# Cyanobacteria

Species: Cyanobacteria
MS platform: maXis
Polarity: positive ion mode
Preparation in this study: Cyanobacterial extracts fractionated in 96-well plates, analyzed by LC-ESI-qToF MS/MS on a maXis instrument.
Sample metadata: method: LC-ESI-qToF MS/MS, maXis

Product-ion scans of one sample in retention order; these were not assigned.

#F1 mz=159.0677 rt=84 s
|| m/z (Th) || relative abundance % ||
|| 80.9625 || 7 ||
|| 97.9934 || 41 ||
|| 98.9879 || 14 ||
|| 106.9976 || 65 ||
|| 107.9973 || 14 ||
|| 108.9947 || 19 ||
|| 116.0032 || 100 ||
|| 117.0010 || 20 ||
|| 117.9315 || 6 ||
|| 117.9963 || 11 ||
|| 120.0042 || 6 ||
|| 123.0797 || 7 ||
|| 125.0062 || 12 ||
|| 125.9640 || 6 ||
|| 129.0332 || 7 ||
|| 136.9989 || 29 ||
|| 137.0687 || 6 ||
|| 138.0037 || 6 ||
|| 146.0032 || 40 ||
|| 147.0036 || 17 ||
|| 150.9520 || 7 ||
|| 156.9736 || 6 ||

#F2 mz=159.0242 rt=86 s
|| m/z (Th) || relative abundance % ||
|| 90.9860 || 6 ||
|| 97.9929 || 31 ||
|| 98.9638 || 6 ||
|| 106.9981 || 100 ||
|| 108.0015 || 8 ||
|| 108.9953 || 6 ||
|| 109.9464 || 6 ||
|| 113.9656 || 6 ||
|| 115.9690 || 6 ||
|| 116.0033 || 62 ||
|| 117.0016 || 38 ||
|| 118.9992 || 6 ||
|| 125.0093 || 18 ||
|| 126.0043 || 6 ||
|| 134.0239 || 6 ||
|| 137.0000 || 25 ||
|| 138.0178 || 7 ||
|| 140.9955 || 7 ||
|| 141.0310 || 7 ||
|| 146.0052 || 32 ||
|| 153.9419 || 6 ||
|| 156.9712 || 7 ||

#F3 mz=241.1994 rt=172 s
|| m/z (Th) || relative abundance % ||
|| 124.0292 || 10 ||
|| 127.0396 || 11 ||
|| 137.0943 || 10 ||
|| 149.0518 || 13 ||
|| 153.0281 || 11 ||
|| 157.0368 || 11 ||
|| 161.0934 || 17 ||
|| 162.0762 || 10 ||
|| 162.9710 || 100 ||
|| 171.0498 || 10 ||
|| 180.9809 || 32 ||
|| 181.0669 || 11 ||
|| 187.0239 || 11 ||
|| 195.0964 || 15 ||
|| 205.1654 || 11 ||
|| 208.0829 || 19 ||
|| 210.0508 || 13 ||
|| 220.1034 || 10 ||
|| 223.0764 || 13 ||
|| 225.1107 || 16 ||
|| 236.0247 || 11 ||
|| 239.1230 || 21 ||

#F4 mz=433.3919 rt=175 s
|| m/z (Th) || relative abundance % ||
|| 145.1042 || 15 ||
|| 194.9945 || 14 ||
|| 197.0816 || 15 ||
|| 225.0973 || 14 ||
|| 252.0851 || 16 ||
|| 263.1197 || 18 ||
|| 263.1639 || 16 ||
|| 265.1043 || 15 ||
|| 295.1061 || 18 ||
|| 303.1442 || 16 ||
|| 319.7576 || 16 ||
|| 341.1713 || 23 ||
|| 355.1241 || 29 ||
|| 361.1527 || 16 ||
|| 375.2066 || 24 ||
|| 381.2407 || 17 ||
|| 383.1248 || 26 ||
|| 392.7332 || 16 ||
|| 401.1913 || 100 ||
|| 402.1943 || 19 ||
|| 415.2087 || 20 ||
|| 431.2564 || 15 ||

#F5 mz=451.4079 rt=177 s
|| m/z (Th) || relative abundance % ||
|| 111.0431 || 33 ||
|| 168.0765 || 28 ||
|| 196.1241 || 27 ||
|| 199.0273 || 28 ||
|| 249.1528 || 30 ||
|| 275.1523 || 27 ||
|| 299.1567 || 28 ||
|| 315.1237 || 41 ||
|| 323.1573 || 34 ||
|| 339.2640 || 29 ||
|| 343.1896 || 47 ||
|| 347.1782 || 40 ||
|| 357.1890 || 29 ||
|| 374.2097 || 33 ||
|| 375.1341 || 34 ||
|| 375.2132 || 35 ||
|| 387.1806 || 27 ||
|| 417.1920 || 50 ||
|| 419.1977 || 61 ||
|| 449.0345 || 36 ||
|| 449.1678 || 38 ||
|| 449.2161 || 100 ||

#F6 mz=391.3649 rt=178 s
|| m/z (Th) || relative abundance % ||
|| 171.0763 || 34 ||
|| 187.1189 || 24 ||
|| 223.1724 || 23 ||
|| 287.1605 || 69 ||
|| 299.1585 || 23 ||
|| 301.1351 || 23 ||
|| 317.1672 || 32 ||
|| 325.1745 || 43 ||
|| 339.2012 || 34 ||
|| 341.1673 || 29 ||
|| 342.1747 || 23 ||
|| 346.2149 || 24 ||
|| 357.1650 || 29 ||
|| 357.2053 || 29 ||
|| 359.1815 || 100 ||
|| 360.1828 || 29 ||
|| 361.1995 || 24 ||
|| 371.1848 || 32 ||
|| 372.1727 || 26 ||
|| 373.1938 || 43 ||
|| 376.2191 || 25 ||
|| 389.1917 || 75 ||

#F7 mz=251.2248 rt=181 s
|| m/z (Th) || relative abundance % ||
|| 109.0639 || 37 ||
|| 121.1046 || 37 ||
|| 131.0873 || 34 ||
|| 131.1694 || 44 ||
|| 140.0406 || 34 ||
|| 141.0385 || 40 ||
|| 142.0873 || 39 ||
|| 145.0221 || 37 ||
|| 147.9845 || 46 ||
|| 151.9785 || 35 ||
|| 173.0158 || 43 ||
|| 185.9890 || 34 ||
|| 195.0827 || 44 ||
|| 203.1520 || 37 ||
|| 205.8096 || 37 ||
|| 207.2423 || 41 ||
|| 223.1572 || 34 ||
|| 235.1355 || 38 ||
|| 238.0830 || 45 ||
|| 241.9550 || 34 ||
|| 249.1108 || 100 ||
|| 249.1797 || 47 ||

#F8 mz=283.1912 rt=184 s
|| m/z (Th) || relative abundance % ||
|| 109.0972 || 7 ||
|| 125.9869 || 6 ||
|| 127.1577 || 6 ||
|| 135.1123 || 8 ||
|| 138.0533 || 7 ||
|| 173.0500 || 7 ||
|| 173.1271 || 7 ||
|| 183.1123 || 7 ||
|| 185.1307 || 26 ||
|| 186.1283 || 7 ||
|| 201.1252 || 8 ||
|| 203.1004 || 7 ||
|| 205.1323 || 8 ||
|| 223.0927 || 10 ||
|| 233.0258 || 7 ||
|| 235.0980 || 6 ||
|| 239.0887 || 53 ||
|| 240.0890 || 9 ||
|| 241.1006 || 7 ||
|| 281.0960 || 49 ||
|| 281.1353 || 100 ||
|| 281.1871 || 11 ||

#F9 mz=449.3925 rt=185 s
|| m/z (Th) || relative abundance % ||
|| 179.1094 || 26 ||
|| 205.0795 || 35 ||
|| 247.1202 || 31 ||
|| 255.1132 || 45 ||
|| 259.1274 || 33 ||
|| 261.1108 || 65 ||
|| 353.1800 || 25 ||
|| 355.1858 || 29 ||
|| 365.1224 || 28 ||
|| 371.1294 || 32 ||
|| 373.1978 || 66 ||
|| 373.2287 || 37 ||
|| 375.2122 || 26 ||
|| 389.2252 || 29 ||
|| 415.2078 || 100 ||
|| 416.2138 || 35 ||
|| 417.1870 || 29 ||
|| 418.2085 || 36 ||
|| 419.1688 || 28 ||
|| 431.2046 || 39 ||
|| 432.2424 || 25 ||
|| 447.1937 || 54 ||

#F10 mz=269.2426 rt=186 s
|| m/z (Th) || relative abundance % ||
|| 68.8963 || 29 ||
|| 141.0479 || 33 ||
|| 144.0867 || 29 ||
|| 149.0467 || 29 ||
|| 163.0628 || 29 ||
|| 166.9788 || 29 ||
|| 177.0886 || 28 ||
|| 185.0323 || 30 ||
|| 187.0373 || 100 ||
|| 187.0870 || 31 ||
|| 188.1499 || 30 ||
|| 189.0337 || 33 ||
|| 192.1386 || 36 ||
|| 211.1039 || 32 ||
|| 213.1650 || 55 ||
|| 228.1128 || 43 ||
|| 229.2171 || 39 ||
|| 233.1841 || 33 ||
|| 242.0757 || 31 ||
|| 251.1940 || 45 ||
|| 260.1181 || 31 ||
|| 267.1592 || 34 ||

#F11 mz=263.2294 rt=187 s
|| m/z (Th) || relative abundance % ||
|| 105.0703 || 30 ||
|| 107.0906 || 33 ||
|| 114.9923 || 31 ||
|| 122.1000 || 28 ||
|| 132.1445 || 35 ||
|| 137.9203 || 31 ||
|| 143.0323 || 33 ||
|| 147.0957 || 27 ||
|| 147.8687 || 33 ||
|| 165.0409 || 30 ||
|| 171.0604 || 53 ||
|| 179.0715 || 29 ||
|| 203.0844 || 30 ||
|| 205.0885 || 31 ||
|| 205.1158 || 32 ||
|| 212.0919 || 30 ||
|| 226.8078 || 29 ||
|| 243.1703 || 36 ||
|| 255.0346 || 28 ||
|| 256.0493 || 28 ||
|| 261.1113 || 100 ||
|| 261.1820 || 40 ||

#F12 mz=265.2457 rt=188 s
|| m/z (Th) || relative abundance % ||
|| 95.0822 || 3 ||
|| 132.9673 || 3 ||
|| 137.0991 || 3 ||
|| 150.0570 || 3 ||
|| 158.0623 || 3 ||
|| 184.8245 || 3 ||
|| 190.9284 || 3 ||
|| 193.1178 || 3 ||
|| 194.0763 || 3 ||
|| 194.1173 || 3 ||
|| 204.0925 || 2 ||
|| 206.0416 || 3 ||
|| 217.0829 || 3 ||
|| 218.0979 || 3 ||
|| 219.1011 || 4 ||
|| 229.1615 || 3 ||
|| 234.0939 || 3 ||
|| 245.0671 || 6 ||
|| 246.1808 || 3 ||
|| 247.1586 || 3 ||
|| 253.0748 || 3 ||
|| 263.1245 || 100 ||

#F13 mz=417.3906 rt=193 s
|| m/z (Th) || relative abundance % ||
|| 141.0670 || 22 ||
|| 161.1351 || 17 ||
|| 191.0823 || 16 ||
|| 206.0963 || 16 ||
|| 214.1201 || 19 ||
|| 223.1623 || 25 ||
|| 235.1003 || 16 ||
|| 235.1278 || 25 ||
|| 247.1216 || 16 ||
|| 270.1541 || 16 ||
|| 325.1725 || 29 ||
|| 327.1575 || 19 ||
|| 355.1885 || 40 ||
|| 357.1984 || 37 ||
|| 359.2148 || 22 ||
|| 383.1776 || 20 ||
|| 385.1967 || 61 ||
|| 386.1938 || 19 ||
|| 387.2070 || 29 ||
|| 399.2144 || 19 ||
|| 400.2097 || 18 ||
|| 415.2072 || 100 ||

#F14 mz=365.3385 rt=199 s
|| m/z (Th) || relative abundance % ||
|| 117.0691 || 2 ||
|| 125.0941 || 4 ||
|| 129.0653 || 3 ||
|| 165.0523 || 3 ||
|| 165.0892 || 4 ||
|| 205.0823 || 10 ||
|| 207.0973 || 100 ||
|| 208.1018 || 11 ||
|| 209.1056 || 3 ||
|| 251.1089 || 3 ||
|| 253.2006 || 3 ||
|| 261.1454 || 29 ||
|| 262.1500 || 7 ||
|| 286.3096 || 3 ||
|| 295.0229 || 3 ||
|| 299.1947 || 3 ||
|| 302.1390 || 3 ||
|| 319.1517 || 16 ||
|| 329.1740 || 3 ||
|| 331.1876 || 10 ||
|| 347.1829 || 3 ||
|| 363.2122 || 4 ||

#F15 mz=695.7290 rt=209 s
|| m/z (Th) || relative abundance % ||
|| 105.0634 || 4 ||
|| 190.2243 || 4 ||
|| 263.1271 || 4 ||
|| 284.9926 || 6 ||
|| 287.1938 || 4 ||
|| 313.0911 || 5 ||
|| 313.1580 || 5 ||
|| 329.2082 || 5 ||
|| 345.2419 || 5 ||
|| 347.1661 || 4 ||
|| 350.2018 || 5 ||
|| 353.2118 || 4 ||
|| 357.2007 || 16 ||
|| 358.2498 || 4 ||
|| 359.2196 || 100 ||
|| 360.2210 || 34 ||
|| 361.2233 || 7 ||
|| 382.9464 || 5 ||
|| 417.2070 || 4 ||
|| 419.2376 || 4 ||
|| 493.1667 || 4 ||
|| 595.1353 || 5 ||

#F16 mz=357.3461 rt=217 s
|| m/z (Th) || relative abundance % ||
|| 119.0872 || 30 ||
|| 124.1506 || 20 ||
|| 133.0629 || 17 ||
|| 213.0455 || 18 ||
|| 213.0832 || 19 ||
|| 215.1009 || 24 ||
|| 228.1184 || 17 ||
|| 247.1416 || 21 ||
|| 277.1720 || 26 ||
|| 281.1703 || 18 ||
|| 282.2177 || 18 ||
|| 292.1685 || 18 ||
|| 297.1773 || 21 ||
|| 297.2172 || 21 ||
|| 299.2008 || 35 ||
|| 309.1807 || 20 ||
|| 324.1580 || 19 ||
|| 325.1762 || 100 ||
|| 326.1785 || 59 ||
|| 339.1914 || 29 ||
|| 341.2093 || 25 ||
|| 355.1823 || 44 ||

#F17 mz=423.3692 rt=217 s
|| m/z (Th) || relative abundance % ||
|| 107.0840 || 48 ||
|| 142.9326 || 46 ||
|| 164.9150 || 50 ||
|| 195.1017 || 45 ||
|| 230.1364 || 47 ||
|| 237.9628 || 44 ||
|| 245.0938 || 45 ||
|| 247.0072 || 44 ||
|| 247.0728 || 44 ||
|| 282.1475 || 50 ||
|| 283.8681 || 44 ||
|| 292.0257 || 45 ||
|| 295.1351 || 51 ||
|| 309.6918 || 44 ||
|| 344.2257 || 52 ||
|| 345.2402 || 72 ||
|| 356.6957 || 49 ||
|| 359.0823 || 59 ||
|| 369.2770 || 57 ||
|| 389.1899 || 60 ||
|| 395.2310 || 54 ||
|| 421.2112 || 100 ||

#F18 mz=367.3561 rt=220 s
|| m/z (Th) || relative abundance % ||
|| 99.0891 || 10 ||
|| 141.0690 || 10 ||
|| 194.0776 || 10 ||
|| 195.1008 || 16 ||
|| 207.0948 || 100 ||
|| 208.1000 || 24 ||
|| 213.1037 || 11 ||
|| 221.1125 || 13 ||
|| 222.1228 || 21 ||
|| 232.9292 || 11 ||
|| 235.1312 || 18 ||
|| 251.1235 || 13 ||
|| 279.0911 || 11 ||
|| 279.1197 || 33 ||
|| 289.8944 || 10 ||
|| 291.1561 || 10 ||
|| 319.1609 || 12 ||
|| 333.2007 || 28 ||
|| 334.2046 || 14 ||
|| 351.2302 || 11 ||
|| 365.1548 || 72 ||
|| 365.2310 || 21 ||

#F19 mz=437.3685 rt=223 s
|| m/z (Th) || relative abundance % ||
|| 163.1082 || 26 ||
|| 164.1187 || 26 ||
|| 172.8663 || 27 ||
|| 219.1707 || 21 ||
|| 222.2629 || 26 ||
|| 278.1045 || 24 ||
|| 288.9294 || 23 ||
|| 296.8503 || 21 ||
|| 300.9189 || 36 ||
|| 304.1595 || 30 ||
|| 306.0885 || 25 ||
|| 324.1294 || 21 ||
|| 326.9873 || 30 ||
|| 330.8994 || 22 ||
|| 343.1768 || 22 ||
|| 357.2005 || 100 ||
|| 358.0951 || 22 ||
|| 359.2157 || 42 ||
|| 361.2335 || 30 ||
|| 377.1583 || 22 ||
|| 377.2279 || 29 ||
|| 435.1796 || 22 ||

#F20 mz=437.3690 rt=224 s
|| m/z (Th) || relative abundance % ||
|| 135.1506 || 41 ||
|| 140.1463 || 58 ||
|| 176.9717 || 42 ||
|| 187.0703 || 47 ||
|| 255.1765 || 57 ||
|| 263.1462 || 40 ||
|| 267.1803 || 47 ||
|| 297.1349 || 41 ||
|| 307.0919 || 44 ||
|| 311.1221 || 45 ||
|| 313.2175 || 41 ||
|| 319.1731 || 44 ||
|| 343.1879 || 44 ||
|| 357.2038 || 95 ||
|| 358.2017 || 100 ||
|| 359.2146 || 78 ||
|| 360.9172 || 50 ||
|| 370.1579 || 41 ||
|| 373.2384 || 44 ||
|| 399.2087 || 43 ||
|| 402.6671 || 40 ||
|| 434.2965 || 41 ||

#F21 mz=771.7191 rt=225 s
|| m/z (Th) || relative abundance % ||
|| 213.1326 || 7 ||
|| 265.1416 || 9 ||
|| 316.2003 || 7 ||
|| 328.0424 || 7 ||
|| 337.9478 || 7 ||
|| 340.1902 || 6 ||
|| 376.2095 || 7 ||
|| 380.2484 || 7 ||
|| 393.2397 || 6 ||
|| 397.1956 || 7 ||
|| 398.1717 || 8 ||
|| 417.2462 || 8 ||
|| 418.2233 || 7 ||
|| 437.1908 || 100 ||
|| 437.3015 || 9 ||
|| 438.1922 || 30 ||
|| 439.1998 || 15 ||
|| 572.9619 || 8 ||
|| 643.9554 || 8 ||
|| 662.0674 || 7 ||
|| 700.3817 || 9 ||
|| 755.8639 || 7 ||

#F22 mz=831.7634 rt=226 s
|| m/z (Th) || relative abundance % ||
|| 119.0450 || 6 ||
|| 159.0776 || 7 ||
|| 171.0529 || 6 ||
|| 223.2431 || 6 ||
|| 239.1216 || 7 ||
|| 247.1074 || 6 ||
|| 293.1117 || 6 ||
|| 309.1110 || 6 ||
|| 370.1888 || 7 ||
|| 415.2380 || 6 ||
|| 417.2306 || 9 ||
|| 435.8882 || 6 ||
|| 437.1927 || 100 ||
|| 438.1965 || 26 ||
|| 439.1946 || 18 ||
|| 447.2319 || 7 ||
|| 453.1784 || 8 ||
|| 456.1806 || 6 ||
|| 528.9364 || 7 ||
|| 674.0151 || 7 ||
|| 676.8283 || 7 ||
|| 751.2325 || 6 ||

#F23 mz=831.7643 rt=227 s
|| m/z (Th) || relative abundance % ||
|| 105.0940 || 2 ||
|| 165.0532 || 2 ||
|| 170.9593 || 3 ||
|| 189.2212 || 2 ||
|| 207.9990 || 2 ||
|| 221.1579 || 3 ||
|| 283.1547 || 3 ||
|| 339.2076 || 4 ||
|| 387.1085 || 2 ||
|| 387.2495 || 2 ||
|| 404.1743 || 2 ||
|| 415.2194 || 4 ||
|| 416.2646 || 2 ||
|| 417.2222 || 5 ||
|| 419.2390 || 4 ||
|| 437.1937 || 100 ||
|| 438.1955 || 32 ||
|| 439.1965 || 11 ||
|| 440.1929 || 2 ||
|| 484.1363 || 2 ||
|| 704.0417 || 2 ||
|| 735.0193 || 2 ||

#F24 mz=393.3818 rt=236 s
|| m/z (Th) || relative abundance % ||
|| 95.8930 || 17 ||
|| 151.0323 || 33 ||
|| 191.0652 || 57 ||
|| 205.0791 || 25 ||
|| 209.1154 || 24 ||
|| 235.1308 || 92 ||
|| 245.1119 || 41 ||
|| 247.1314 || 27 ||
|| 250.1523 || 56 ||
|| 272.7757 || 17 ||
|| 287.1592 || 22 ||
|| 288.1635 || 19 ||
|| 293.1197 || 18 ||
|| 303.1176 || 100 ||
|| 304.1232 || 51 ||
|| 305.1264 || 20 ||
|| 333.1923 || 26 ||
|| 347.1806 || 21 ||
|| 357.2036 || 20 ||
|| 367.6601 || 21 ||
|| 391.1480 || 27 ||
|| 391.2419 || 75 ||

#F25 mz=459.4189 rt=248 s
|| m/z (Th) || relative abundance % ||
|| 123.0423 || 50 ||
|| 165.0939 || 63 ||
|| 177.0865 || 92 ||
|| 246.1198 || 65 ||
|| 263.1947 || 54 ||
|| 279.0743 || 61 ||
|| 299.2013 || 59 ||
|| 344.9744 || 53 ||
|| 362.1673 || 55 ||
|| 362.3968 || 75 ||
|| 385.2347 || 85 ||
|| 391.2220 || 55 ||
|| 393.2240 || 58 ||
|| 393.2603 || 62 ||
|| 397.1949 || 58 ||
|| 399.2102 || 100 ||
|| 400.2209 || 78 ||
|| 401.2151 || 50 ||
|| 425.1247 || 72 ||
|| 438.8925 || 62 ||
|| 441.2009 || 53 ||
|| 457.2024 || 51 ||

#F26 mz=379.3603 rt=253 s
|| m/z (Th) || relative abundance % ||
|| 107.0883 || 7 ||
|| 136.0545 || 7 ||
|| 147.1137 || 8 ||
|| 148.1273 || 10 ||
|| 151.0697 || 9 ||
|| 195.0603 || 7 ||
|| 204.9654 || 7 ||
|| 221.1128 || 100 ||
|| 222.1167 || 12 ||
|| 227.2300 || 7 ||
|| 237.1627 || 7 ||
|| 259.0856 || 7 ||
|| 264.9185 || 8 ||
|| 273.2221 || 9 ||
|| 275.1637 || 27 ||
|| 297.1319 || 7 ||
|| 323.1383 || 8 ||
|| 325.2198 || 7 ||
|| 333.1657 || 12 ||
|| 345.1984 || 12 ||
|| 377.1969 || 19 ||
|| 377.2289 || 21 ||

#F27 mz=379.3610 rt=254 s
|| m/z (Th) || relative abundance % ||
|| 78.9166 || 5 ||
|| 125.0569 || 5 ||
|| 156.1373 || 5 ||
|| 157.1010 || 5 ||
|| 159.1233 || 4 ||
|| 165.0888 || 5 ||
|| 168.1014 || 4 ||
|| 202.0979 || 5 ||
|| 205.0829 || 4 ||
|| 221.1128 || 100 ||
|| 222.1157 || 19 ||
|| 273.1393 || 4 ||
|| 275.1598 || 14 ||
|| 286.0952 || 5 ||
|| 289.1764 || 5 ||
|| 301.1719 || 4 ||
|| 301.2176 || 10 ||
|| 311.1335 || 6 ||
|| 315.1527 || 7 ||
|| 331.2252 || 5 ||
|| 333.1668 || 11 ||
|| 377.2298 || 11 ||

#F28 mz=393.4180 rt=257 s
|| m/z (Th) || relative abundance % ||
|| 123.0778 || 28 ||
|| 165.0875 || 42 ||
|| 167.0387 || 27 ||
|| 229.0750 || 28 ||
|| 232.8432 || 26 ||
|| 233.1135 || 64 ||
|| 239.1401 || 28 ||
|| 287.0757 || 31 ||
|| 289.1698 || 30 ||
|| 293.2091 || 42 ||
|| 303.1299 || 31 ||
|| 305.1377 || 100 ||
|| 323.1774 || 32 ||
|| 327.2379 || 27 ||
|| 331.1892 || 39 ||
|| 342.2157 || 28 ||
|| 345.1965 || 27 ||
|| 357.2148 || 28 ||
|| 389.2280 || 39 ||
|| 389.2648 || 31 ||
|| 391.2055 || 34 ||
|| 391.2447 || 41 ||

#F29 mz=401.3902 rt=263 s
|| m/z (Th) || relative abundance % ||
|| 236.8898 || 15 ||
|| 249.1416 || 16 ||
|| 273.2184 || 15 ||
|| 283.0040 || 17 ||
|| 296.1393 || 15 ||
|| 307.1340 || 15 ||
|| 308.0909 || 21 ||
|| 309.0992 || 26 ||
|| 311.1961 || 26 ||
|| 323.1173 || 42 ||
|| 335.0836 || 44 ||
|| 339.1121 || 31 ||
|| 339.1907 || 66 ||
|| 339.2315 || 22 ||
|| 340.1141 || 47 ||
|| 344.9450 || 17 ||
|| 357.1395 || 18 ||
|| 367.1065 || 100 ||
|| 368.1153 || 36 ||
|| 369.1087 || 31 ||
|| 399.1356 || 92 ||
|| 399.2103 || 81 ||

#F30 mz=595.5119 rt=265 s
|| m/z (Th) || relative abundance % ||
|| 128.9453 || 84 ||
|| 162.0580 || 96 ||
|| 182.1096 || 80 ||
|| 198.9591 || 76 ||
|| 236.1340 || 80 ||
|| 240.9220 || 76 ||
|| 256.9599 || 89 ||
|| 278.2175 || 85 ||
|| 288.1016 || 100 ||
|| 345.2260 || 80 ||
|| 361.3032 || 84 ||
|| 366.1075 || 78 ||
|| 376.9886 || 78 ||
|| 399.1495 || 84 ||
|| 401.2331 || 76 ||
|| 402.2085 || 89 ||
|| 405.0628 || 78 ||
|| 439.1347 || 95 ||
|| 442.1087 || 80 ||
|| 470.0028 || 95 ||
|| 535.0912 || 80 ||
|| 549.7167 || 91 ||

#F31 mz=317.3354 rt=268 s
|| m/z (Th) || relative abundance % ||
|| 104.9961 || 34 ||
|| 146.0470 || 35 ||
|| 162.9727 || 39 ||
|| 165.9722 || 36 ||
|| 173.0916 || 40 ||
|| 180.9434 || 52 ||
|| 184.0698 || 31 ||
|| 194.0915 || 46 ||
|| 218.1822 || 34 ||
|| 232.9070 || 35 ||
|| 235.0681 || 45 ||
|| 235.0986 || 31 ||
|| 241.0641 || 34 ||
|| 247.0606 || 37 ||
|| 267.1220 || 31 ||
|| 271.1208 || 35 ||
|| 297.1935 || 55 ||
|| 299.1936 || 100 ||
|| 300.2302 || 38 ||
|| 301.2102 || 35 ||
|| 302.1848 || 31 ||
|| 315.1896 || 81 ||

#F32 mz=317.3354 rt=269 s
|| m/z (Th) || relative abundance % ||
|| 109.0971 || 30 ||
|| 133.0975 || 20 ||
|| 135.0791 || 34 ||
|| 137.1312 || 36 ||
|| 161.1298 || 24 ||
|| 162.9758 || 31 ||
|| 168.0682 || 22 ||
|| 173.1309 || 23 ||
|| 185.1243 || 21 ||
|| 199.1136 || 28 ||
|| 201.1573 || 27 ||
|| 215.1421 || 22 ||
|| 221.0841 || 23 ||
|| 237.1413 || 22 ||
|| 240.9899 || 35 ||
|| 257.1930 || 21 ||
|| 260.1501 || 25 ||
|| 277.2151 || 48 ||
|| 278.2144 || 22 ||
|| 299.1935 || 82 ||
|| 315.1917 || 100 ||
|| 315.2242 || 49 ||

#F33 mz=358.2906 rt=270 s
|| m/z (Th) || relative abundance % ||
|| 78.9927 || 20 ||
|| 119.8845 || 19 ||
|| 122.0358 || 22 ||
|| 122.0714 || 29 ||
|| 123.0821 || 24 ||
|| 137.0562 || 24 ||
|| 147.1142 || 19 ||
|| 171.0763 || 19 ||
|| 182.9698 || 21 ||
|| 186.0301 || 100 ||
|| 220.9306 || 36 ||
|| 239.0600 || 24 ||
|| 243.0719 || 38 ||
|| 244.0822 || 30 ||
|| 255.1322 || 19 ||
|| 260.0698 || 37 ||
|| 263.1335 || 19 ||
|| 274.0314 || 19 ||
|| 299.1648 || 26 ||
|| 315.1677 || 26 ||
|| 325.2159 || 20 ||
|| 328.1377 || 46 ||

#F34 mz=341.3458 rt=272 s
|| m/z (Th) || relative abundance % ||
|| 103.9810 || 23 ||
|| 145.1011 || 18 ||
|| 149.0925 || 18 ||
|| 159.1151 || 19 ||
|| 172.1136 || 18 ||
|| 177.1676 || 18 ||
|| 183.1447 || 18 ||
|| 184.0290 || 18 ||
|| 195.0627 || 19 ||
|| 209.1223 || 18 ||
|| 212.2358 || 19 ||
|| 246.9195 || 19 ||
|| 275.1292 || 18 ||
|| 283.1223 || 19 ||
|| 283.2063 || 20 ||
|| 299.2032 || 25 ||
|| 301.1908 || 25 ||
|| 313.2245 || 23 ||
|| 321.9048 || 21 ||
|| 323.1989 || 22 ||
|| 339.1900 || 100 ||
|| 339.2523 || 37 ||

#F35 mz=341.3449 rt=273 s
|| m/z (Th) || relative abundance % ||
|| 107.0406 || 29 ||
|| 143.0830 || 33 ||
|| 166.9706 || 31 ||
|| 184.0235 || 34 ||
|| 189.1606 || 36 ||
|| 208.1048 || 32 ||
|| 208.2082 || 37 ||
|| 212.0647 || 37 ||
|| 226.1000 || 36 ||
|| 260.1045 || 33 ||
|| 270.1873 || 32 ||
|| 274.1562 || 37 ||
|| 276.9672 || 33 ||
|| 279.2303 || 31 ||
|| 299.1377 || 55 ||
|| 300.1607 || 31 ||
|| 313.1362 || 34 ||
|| 323.1988 || 72 ||
|| 324.2020 || 33 ||
|| 325.2119 || 31 ||
|| 339.1903 || 100 ||
|| 339.2430 || 45 ||

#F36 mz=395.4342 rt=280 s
|| m/z (Th) || relative abundance % ||
|| 110.0990 || 11 ||
|| 156.1319 || 9 ||
|| 158.1505 || 10 ||
|| 188.1525 || 10 ||
|| 208.0450 || 10 ||
|| 235.1271 || 13 ||
|| 237.0860 || 9 ||
|| 249.1443 || 10 ||
|| 275.9917 || 9 ||
|| 279.1510 || 15 ||
|| 285.1808 || 11 ||
|| 301.2033 || 9 ||
|| 303.1508 || 10 ||
|| 317.2078 || 16 ||
|| 327.8914 || 10 ||
|| 337.2389 || 9 ||
|| 339.1930 || 100 ||
|| 343.0371 || 10 ||
|| 359.2184 || 10 ||
|| 360.2172 || 14 ||
|| 393.1884 || 10 ||
|| 393.2611 || 29 ||

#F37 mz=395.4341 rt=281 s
|| m/z (Th) || relative abundance % ||
|| 94.9866 || 11 ||
|| 105.0694 || 11 ||
|| 137.0587 || 9 ||
|| 140.1439 || 10 ||
|| 157.1209 || 9 ||
|| 159.1151 || 11 ||
|| 181.1252 || 12 ||
|| 195.2017 || 11 ||
|| 226.9507 || 9 ||
|| 294.9744 || 9 ||
|| 300.0747 || 9 ||
|| 306.1267 || 10 ||
|| 308.1563 || 14 ||
|| 309.2051 || 9 ||
|| 317.2139 || 9 ||
|| 319.1688 || 10 ||
|| 339.1917 || 100 ||
|| 345.1849 || 9 ||
|| 359.2153 || 20 ||
|| 361.2384 || 9 ||
|| 393.2584 || 29 ||
|| 393.3185 || 10 ||

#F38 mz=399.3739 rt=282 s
|| m/z (Th) || relative abundance % ||
|| 61.9175 || 1 ||
|| 82.0079 || 1 ||
|| 137.0587 || 1 ||
|| 149.1386 || 1 ||
|| 166.0745 || 2 ||
|| 187.0659 || 1 ||
|| 194.9321 || 1 ||
|| 245.1083 || 2 ||
|| 259.1620 || 1 ||
|| 279.1925 || 2 ||
|| 285.2745 || 1 ||
|| 295.7951 || 1 ||
|| 331.2359 || 2 ||
|| 334.1431 || 3 ||
|| 338.9323 || 1 ||
|| 339.1920 || 100 ||
|| 340.1947 || 27 ||
|| 341.2003 || 4 ||
|| 357.1415 || 2 ||
|| 379.1509 || 2 ||
|| 396.2759 || 2 ||
|| 397.2816 || 2 ||

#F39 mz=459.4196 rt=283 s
|| m/z (Th) || relative abundance % ||
|| 102.0201 || 38 ||
|| 125.0947 || 37 ||
|| 128.9180 || 43 ||
|| 134.0701 || 37 ||
|| 168.0549 || 37 ||
|| 177.0854 || 63 ||
|| 201.1654 || 36 ||
|| 202.0893 || 37 ||
|| 203.1001 || 42 ||
|| 204.1027 || 35 ||
|| 204.1369 || 39 ||
|| 245.1124 || 42 ||
|| 271.1302 || 45 ||
|| 316.1931 || 40 ||
|| 350.9464 || 39 ||
|| 359.2104 || 35 ||
|| 367.1814 || 37 ||
|| 371.2304 || 37 ||
|| 429.2181 || 100 ||
|| 430.2193 || 41 ||
|| 434.2358 || 35 ||
|| 444.3116 || 37 ||

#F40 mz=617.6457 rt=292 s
|| m/z (Th) || relative abundance % ||
|| 125.0994 || 6 ||
|| 145.0272 || 6 ||
|| 166.0928 || 7 ||
|| 206.1226 || 11 ||
|| 244.7952 || 7 ||
|| 246.1553 || 30 ||
|| 247.1282 || 7 ||
|| 247.1626 || 9 ||
|| 259.1305 || 6 ||
|| 263.1596 || 8 ||
|| 278.1400 || 6 ||
|| 293.1494 || 8 ||
|| 309.2014 || 43 ||
|| 310.2071 || 9 ||
|| 313.1759 || 9 ||
|| 316.1974 || 8 ||
|| 331.1828 || 47 ||
|| 332.1847 || 6 ||
|| 333.2016 || 100 ||
|| 334.2074 || 22 ||
|| 345.1967 || 6 ||
|| 349.2234 || 6 ||

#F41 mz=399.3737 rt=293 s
|| m/z (Th) || relative abundance % ||
|| 68.9563 || 12 ||
|| 133.0491 || 9 ||
|| 137.1292 || 11 ||
|| 176.1837 || 9 ||
|| 187.1912 || 9 ||
|| 193.0993 || 10 ||
|| 244.0951 || 9 ||
|| 256.8164 || 9 ||
|| 281.1655 || 9 ||
|| 285.3084 || 10 ||
|| 286.2268 || 9 ||
|| 291.2892 || 10 ||
|| 296.3582 || 9 ||
|| 307.2652 || 10 ||
|| 311.2622 || 15 ||
|| 332.2638 || 11 ||
|| 339.2675 || 100 ||
|| 340.2690 || 16 ||
|| 341.2806 || 14 ||
|| 343.2318 || 9 ||
|| 357.2837 || 14 ||
|| 358.2833 || 13 ||

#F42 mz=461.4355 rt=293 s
|| m/z (Th) || relative abundance % ||
|| 120.1185 || 16 ||
|| 140.0954 || 18 ||
|| 159.1495 || 16 ||
|| 177.1227 || 26 ||
|| 202.2112 || 16 ||
|| 211.2005 || 16 ||
|| 217.2414 || 21 ||
|| 227.1397 || 16 ||
|| 247.1419 || 21 ||
|| 291.1862 || 22 ||
|| 311.2166 || 21 ||
|| 318.2134 || 21 ||
|| 343.2621 || 40 ||
|| 344.2723 || 35 ||
|| 357.7764 || 16 ||
|| 359.2529 || 21 ||
|| 375.2974 || 24 ||
|| 386.3302 || 18 ||
|| 399.3046 || 17 ||
|| 411.3013 || 16 ||
|| 430.3220 || 22 ||
|| 459.3319 || 100 ||

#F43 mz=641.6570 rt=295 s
|| m/z (Th) || relative abundance % ||
|| 145.0493 || 7 ||
|| 160.0808 || 9 ||
|| 162.0153 || 9 ||
|| 207.1409 || 13 ||
|| 223.1944 || 8 ||
|| 228.1540 || 11 ||
|| 229.1305 || 17 ||
|| 230.1467 || 10 ||
|| 246.2121 || 21 ||
|| 261.1907 || 7 ||
|| 268.1954 || 7 ||
|| 287.2210 || 15 ||
|| 288.2282 || 13 ||
|| 313.2368 || 10 ||
|| 315.2628 || 19 ||
|| 331.2570 || 39 ||
|| 333.2771 || 100 ||
|| 334.2812 || 40 ||
|| 353.3126 || 10 ||
|| 355.2599 || 50 ||
|| 356.2672 || 14 ||
|| 500.9162 || 7 ||

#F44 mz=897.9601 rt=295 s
|| m/z (Th) || relative abundance % ||
|| 211.1095 || 38 ||
|| 212.1139 || 14 ||
|| 229.1224 || 33 ||
|| 247.1389 || 29 ||
|| 307.2247 || 43 ||
|| 308.2253 || 21 ||
|| 325.2385 || 100 ||
|| 326.2458 || 22 ||
|| 331.2569 || 33 ||
|| 341.2331 || 14 ||
|| 343.2513 || 21 ||
|| 344.2536 || 19 ||
|| 383.2579 || 28 ||
|| 461.3517 || 17 ||
|| 462.3618 || 18 ||
|| 479.3742 || 38 ||
|| 480.3768 || 16 ||
|| 575.4853 || 21 ||
|| 611.5173 || 96 ||
|| 612.5215 || 40 ||
|| 613.5193 || 14 ||
|| 617.5292 || 15 ||

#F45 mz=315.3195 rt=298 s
|| m/z (Th) || relative abundance % ||
|| 121.1259 || 100 ||
|| 137.1593 || 57 ||
|| 147.1429 || 89 ||
|| 153.1183 || 52 ||
|| 155.1170 || 72 ||
|| 157.1359 || 59 ||
|| 171.1431 || 56 ||
|| 172.1260 || 51 ||
|| 182.1716 || 56 ||
|| 191.1378 || 63 ||
|| 203.0864 || 61 ||
|| 221.1238 || 55 ||
|| 229.1272 || 83 ||
|| 235.1753 || 66 ||
|| 241.1548 || 53 ||
|| 265.1231 || 62 ||
|| 273.1411 || 76 ||
|| 274.1749 || 58 ||
|| 279.2264 || 58 ||
|| 287.2610 || 59 ||
|| 299.2653 || 66 ||
|| 313.2419 || 90 ||

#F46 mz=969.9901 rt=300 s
|| m/z (Th) || relative abundance % ||
|| 223.1617 || 15 ||
|| 229.1762 || 33 ||
|| 241.1815 || 20 ||
|| 251.2029 || 25 ||
|| 269.2231 || 25 ||
|| 291.2533 || 29 ||
|| 309.2761 || 15 ||
|| 331.3065 || 99 ||
|| 332.3082 || 22 ||
|| 337.3273 || 15 ||
|| 349.3218 || 100 ||
|| 350.3239 || 20 ||
|| 355.3402 || 29 ||
|| 367.3463 || 30 ||
|| 371.3255 || 22 ||
|| 407.3471 || 15 ||
|| 543.5353 || 20 ||
|| 544.5399 || 17 ||
|| 583.5875 || 19 ||
|| 659.6810 || 16 ||
|| 687.6905 || 18 ||
|| 688.6899 || 16 ||

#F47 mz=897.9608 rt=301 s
|| m/z (Th) || relative abundance % ||
|| 211.1089 || 74 ||
|| 212.1090 || 17 ||
|| 229.1244 || 91 ||
|| 230.1220 || 12 ||
|| 247.1371 || 22 ||
|| 307.2259 || 57 ||
|| 313.2423 || 20 ||
|| 325.2367 || 100 ||
|| 326.2414 || 14 ||
|| 331.2517 || 29 ||
|| 341.2427 || 19 ||
|| 343.2499 || 20 ||
|| 349.2518 || 13 ||
|| 383.2556 || 34 ||
|| 384.2636 || 17 ||
|| 479.3724 || 28 ||
|| 480.3777 || 25 ||
|| 575.4999 || 15 ||
|| 576.4954 || 17 ||
|| 611.5179 || 46 ||
|| 612.5216 || 16 ||
|| 613.5281 || 11 ||

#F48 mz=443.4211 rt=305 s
|| m/z (Th) || relative abundance % ||
|| 105.0691 || 6 ||
|| 121.0241 || 5 ||
|| 133.0982 || 6 ||
|| 161.9231 || 6 ||
|| 163.1128 || 6 ||
|| 167.0474 || 6 ||
|| 245.1678 || 6 ||
|| 247.1284 || 6 ||
|| 255.2107 || 6 ||
|| 324.2000 || 6 ||
|| 329.1956 || 7 ||
|| 381.2060 || 12 ||
|| 383.2183 || 100 ||
|| 384.2201 || 25 ||
|| 400.2180 || 6 ||
|| 407.2227 || 7 ||
|| 408.2213 || 6 ||
|| 409.2383 || 7 ||
|| 410.2175 || 9 ||
|| 415.2162 || 6 ||
|| 441.1744 || 7 ||
|| 441.2210 || 8 ||

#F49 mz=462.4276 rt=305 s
|| m/z (Th) || relative abundance % ||
|| 131.0821 || 48 ||
|| 175.1125 || 50 ||
|| 195.1302 || 44 ||
|| 199.0622 || 46 ||
|| 217.1531 || 41 ||
|| 218.9609 || 50 ||
|| 229.1467 || 38 ||
|| 250.8774 || 38 ||
|| 251.1107 || 38 ||
|| 272.9280 || 38 ||
|| 279.2496 || 38 ||
|| 289.1176 || 38 ||
|| 325.1702 || 61 ||
|| 331.1517 || 59 ||
|| 343.1781 || 47 ||
|| 347.0905 || 41 ||
|| 383.2213 || 38 ||
|| 389.1887 || 40 ||
|| 399.1916 || 46 ||
|| 415.1432 || 44 ||
|| 429.2066 || 38 ||
|| 459.2318 || 100 ||

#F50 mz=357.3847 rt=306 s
|| m/z (Th) || relative abundance % ||
|| 126.9887 || 24 ||
|| 135.0830 || 30 ||
|| 145.0980 || 22 ||
|| 163.0763 || 30 ||
|| 182.1061 || 23 ||
|| 182.8184 || 24 ||
|| 185.1314 || 22 ||
|| 229.0777 || 33 ||
|| 229.1146 || 27 ||
|| 251.1453 || 23 ||
|| 262.1875 || 22 ||
|| 270.1506 || 26 ||
|| 280.1746 || 26 ||
|| 285.0887 || 37 ||
|| 299.1953 || 50 ||
|| 311.1598 || 54 ||
|| 312.1598 || 35 ||
|| 313.1720 || 27 ||
|| 335.1673 || 23 ||
|| 337.1727 || 42 ||
|| 355.1845 || 100 ||
|| 355.2420 || 30 ||

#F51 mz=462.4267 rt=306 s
|| m/z (Th) || relative abundance % ||
|| 144.0500 || 74 ||
|| 213.0331 || 67 ||
|| 229.0695 || 66 ||
|| 251.2020 || 66 ||
|| 273.1580 || 60 ||
|| 275.1711 || 64 ||
|| 289.1449 || 63 ||
|| 318.1412 || 62 ||
|| 331.1609 || 100 ||
|| 369.1771 || 63 ||
|| 380.4682 || 66 ||
|| 381.1633 || 64 ||
|| 397.9202 || 62 ||
|| 399.2271 || 79 ||
|| 413.1627 || 68 ||
|| 419.2165 || 68 ||
|| 429.2193 || 84 ||
|| 435.3090 || 60 ||
|| 445.2292 || 66 ||
|| 459.2207 || 79 ||
|| 460.2388 || 79 ||
|| 460.7758 || 66 ||

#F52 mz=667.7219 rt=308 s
|| m/z (Th) || relative abundance % ||
|| 171.0078 || 5 ||
|| 202.0490 || 4 ||
|| 207.1029 || 4 ||
|| 211.1551 || 5 ||
|| 234.1428 || 6 ||
|| 241.9875 || 4 ||
|| 247.1324 || 6 ||
|| 287.1627 || 5 ||
|| 300.0493 || 5 ||
|| 315.1997 || 5 ||
|| 331.1847 || 8 ||
|| 333.2031 || 56 ||
|| 334.2051 || 10 ||
|| 335.2184 || 15 ||
|| 336.2464 || 7 ||
|| 337.1693 || 7 ||
|| 355.1885 || 5 ||
|| 357.0954 || 7 ||
|| 357.1454 || 7 ||
|| 357.2383 || 100 ||
|| 358.2418 || 36 ||
|| 595.9042 || 4 ||

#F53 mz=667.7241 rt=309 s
|| m/z (Th) || relative abundance % ||
|| 234.1435 || 5 ||
|| 245.1147 || 4 ||
|| 261.1381 || 4 ||
|| 264.1727 || 4 ||
|| 287.1553 || 6 ||
|| 311.1666 || 4 ||
|| 315.2163 || 6 ||
|| 333.2017 || 37 ||
|| 334.2075 || 12 ||
|| 335.2186 || 13 ||
|| 336.2407 || 7 ||
|| 337.1729 || 6 ||
|| 355.1867 || 4 ||
|| 357.1605 || 5 ||
|| 357.2375 || 100 ||
|| 358.2433 || 29 ||
|| 358.2924 || 4 ||
|| 359.2304 || 7 ||
|| 492.2191 || 4 ||
|| 546.7555 || 4 ||
|| 594.2687 || 4 ||
|| 665.4106 || 5 ||

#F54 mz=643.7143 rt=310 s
|| m/z (Th) || relative abundance % ||
|| 78.9924 || 4 ||
|| 164.9783 || 5 ||
|| 166.0919 || 4 ||
|| 207.0938 || 6 ||
|| 247.1253 || 6 ||
|| 275.1612 || 5 ||
|| 308.1498 || 4 ||
|| 309.2024 || 15 ||
|| 310.2115 || 8 ||
|| 312.1572 || 4 ||
|| 322.1001 || 3 ||
|| 331.1888 || 4 ||
|| 331.2312 || 4 ||
|| 333.2003 || 13 ||
|| 340.2256 || 5 ||
|| 341.2798 || 4 ||
|| 357.2390 || 100 ||
|| 358.2414 || 26 ||
|| 359.2439 || 8 ||
|| 360.2395 || 4 ||
|| 500.5092 || 4 ||
|| 577.3835 || 4 ||

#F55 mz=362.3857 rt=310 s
|| m/z (Th) || relative abundance % ||
|| 95.0832 || 59 ||
|| 109.0965 || 53 ||
|| 131.0888 || 65 ||
|| 163.0212 || 60 ||
|| 170.9897 || 57 ||
|| 176.0986 || 64 ||
|| 193.0496 || 55 ||
|| 198.1423 || 72 ||
|| 225.1758 || 59 ||
|| 245.8505 || 58 ||
|| 265.1970 || 58 ||
|| 269.1083 || 61 ||
|| 274.1752 || 59 ||
|| 282.9961 || 55 ||
|| 285.2164 || 54 ||
|| 286.2995 || 55 ||
|| 289.1888 || 61 ||
|| 324.1568 || 53 ||
|| 349.2029 || 54 ||
|| 359.2358 || 100 ||
|| 360.1413 || 57 ||
|| 360.2235 || 76 ||

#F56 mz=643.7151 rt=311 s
|| m/z (Th) || relative abundance % ||
|| 204.0706 || 6 ||
|| 207.0960 || 14 ||
|| 208.1299 || 5 ||
|| 229.0834 || 6 ||
|| 280.2542 || 6 ||
|| 306.2925 || 6 ||
|| 307.2405 || 5 ||
|| 309.2037 || 30 ||
|| 310.2033 || 10 ||
|| 333.2038 || 15 ||
|| 333.2584 || 5 ||
|| 334.2088 || 9 ||
|| 355.9090 || 5 ||
|| 356.1906 || 5 ||
|| 357.1526 || 4 ||
|| 357.2375 || 100 ||
|| 358.1612 || 5 ||
|| 358.2424 || 26 ||
|| 359.2437 || 8 ||
|| 396.9597 || 5 ||
|| 422.1452 || 5 ||
|| 506.1783 || 5 ||

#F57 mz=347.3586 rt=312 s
|| m/z (Th) || relative abundance % ||
|| 133.1080 || 59 ||
|| 134.9995 || 67 ||
|| 167.0882 || 67 ||
|| 191.0691 || 59 ||
|| 193.0798 || 62 ||
|| 209.9364 || 59 ||
|| 229.0776 || 75 ||
|| 249.1181 || 65 ||
|| 257.1848 || 62 ||
|| 263.1610 || 63 ||
|| 267.9503 || 70 ||
|| 269.0491 || 59 ||
|| 269.1438 || 62 ||
|| 271.1650 || 62 ||
|| 273.1543 || 100 ||
|| 285.1555 || 67 ||
|| 290.1909 || 64 ||
|| 304.9808 || 60 ||
|| 313.7267 || 73 ||
|| 327.1834 || 63 ||
|| 331.2633 || 60 ||
|| 345.0243 || 75 ||

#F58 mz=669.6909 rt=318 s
|| m/z (Th) || relative abundance % ||
|| 132.8811 || 43 ||
|| 198.0947 || 53 ||
|| 213.1609 || 43 ||
|| 268.9811 || 50 ||
|| 271.1273 || 51 ||
|| 285.2535 || 54 ||
|| 287.1757 || 42 ||
|| 307.1607 || 44 ||
|| 333.1426 || 54 ||
|| 333.2019 || 100 ||
|| 337.0969 || 53 ||
|| 337.1789 || 43 ||
|| 339.1842 || 85 ||
|| 357.2334 || 90 ||
|| 359.2190 || 60 ||
|| 395.9342 || 47 ||
|| 441.0573 || 42 ||
|| 455.1254 || 45 ||
|| 522.2102 || 43 ||
|| 524.8190 || 45 ||
|| 529.6072 || 44 ||
|| 593.2798 || 61 ||

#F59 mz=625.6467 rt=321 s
|| m/z (Th) || relative abundance % ||
|| 174.0212 || 73 ||
|| 185.0095 || 78 ||
|| 207.1006 || 86 ||
|| 219.1373 || 80 ||
|| 230.8967 || 73 ||
|| 232.9027 || 96 ||
|| 237.0694 || 80 ||
|| 256.0694 || 78 ||
|| 265.1202 || 86 ||
|| 269.1179 || 73 ||
|| 287.2057 || 80 ||
|| 291.1784 || 84 ||
|| 331.1767 || 84 ||
|| 332.3945 || 92 ||
|| 358.1500 || 88 ||
|| 358.2343 || 100 ||
|| 361.0063 || 94 ||
|| 433.1898 || 80 ||
|| 463.2648 || 75 ||
|| 560.9771 || 88 ||
|| 576.3174 || 92 ||
|| 610.3984 || 86 ||

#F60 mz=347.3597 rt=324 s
|| m/z (Th) || relative abundance % ||
|| 104.0924 || 33 ||
|| 105.0304 || 36 ||
|| 117.0717 || 41 ||
|| 118.9817 || 42 ||
|| 131.0503 || 36 ||
|| 147.1137 || 39 ||
|| 148.0734 || 36 ||
|| 149.0314 || 39 ||
|| 176.0777 || 39 ||
|| 215.1470 || 33 ||
|| 236.1944 || 33 ||
|| 238.0574 || 36 ||
|| 240.2452 || 33 ||
|| 243.1221 || 33 ||
|| 275.1978 || 33 ||
|| 278.1071 || 36 ||
|| 301.1332 || 36 ||
|| 305.0686 || 42 ||
|| 326.1737 || 39 ||
|| 328.1353 || 35 ||
|| 331.1557 || 56 ||
|| 345.2024 || 100 ||
